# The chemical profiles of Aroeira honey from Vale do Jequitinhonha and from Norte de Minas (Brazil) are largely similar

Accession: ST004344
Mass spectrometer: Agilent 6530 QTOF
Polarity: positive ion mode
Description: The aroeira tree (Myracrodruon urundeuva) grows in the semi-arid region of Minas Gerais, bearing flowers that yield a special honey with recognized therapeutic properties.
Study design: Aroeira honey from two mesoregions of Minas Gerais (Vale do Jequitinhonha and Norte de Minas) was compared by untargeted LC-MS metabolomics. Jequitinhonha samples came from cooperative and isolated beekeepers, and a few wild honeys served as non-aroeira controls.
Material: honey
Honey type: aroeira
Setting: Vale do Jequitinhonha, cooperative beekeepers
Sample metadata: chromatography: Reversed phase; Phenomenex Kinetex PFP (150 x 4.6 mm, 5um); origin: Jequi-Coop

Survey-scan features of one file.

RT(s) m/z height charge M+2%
660 217.106 1.6e3 - -
660 149.092 1.5e3 - -
660 217.046 1.3e3 - -
660 321.129 4.3e3 - -
660 128.950 1.4e3 - -
660 348.124 1.3e3 - -
660 127.072 1.3e3 - -
660 453.346 1.1e3 - -
661 475.323 1.6e3 - -
661 373.180 1.5e3 - -
661 188.074 1.4e3 - -
661 275.116 1.3e3 - -
661 189.126 2.0e3 - -
661 132.101 1.6e3 - -
661 110.069 1.4e3 - -
661 131.085 1.1e3 - -
662 427.099 2.8e3 - -
662 144.043 2.2e3 - -
662 207.137 1.8e3 - -
662 147.115 1.4e3 - -
662 299.108 1.2e3 - -
662 209.114 4.5e3 - -
662 317.116 1.3e3 - -
663 150.119 1.9e3 - -
663 408.152 1.2e3 - -
663 391.284 1.7e3 - -
663 207.096 1.3e3 - -
663 201.124 1.2e3 - -
663 307.065 1.2e3 - -
663 516.208 1.1e3 - -
663 152.902 1.1e3 - -
664 179.067 1.4e3 - -
664 185.071 1.2e3 - -
664 205.097 1.8e3 - -
664 307.109 1.8e3 - -
664 271.115 1.3e3 - -
664 163.118 1.3e3 - -
665 247.087 4.0e3 - -
665 167.033 1.2e3 - -
665 331.110 1.1e3 - -
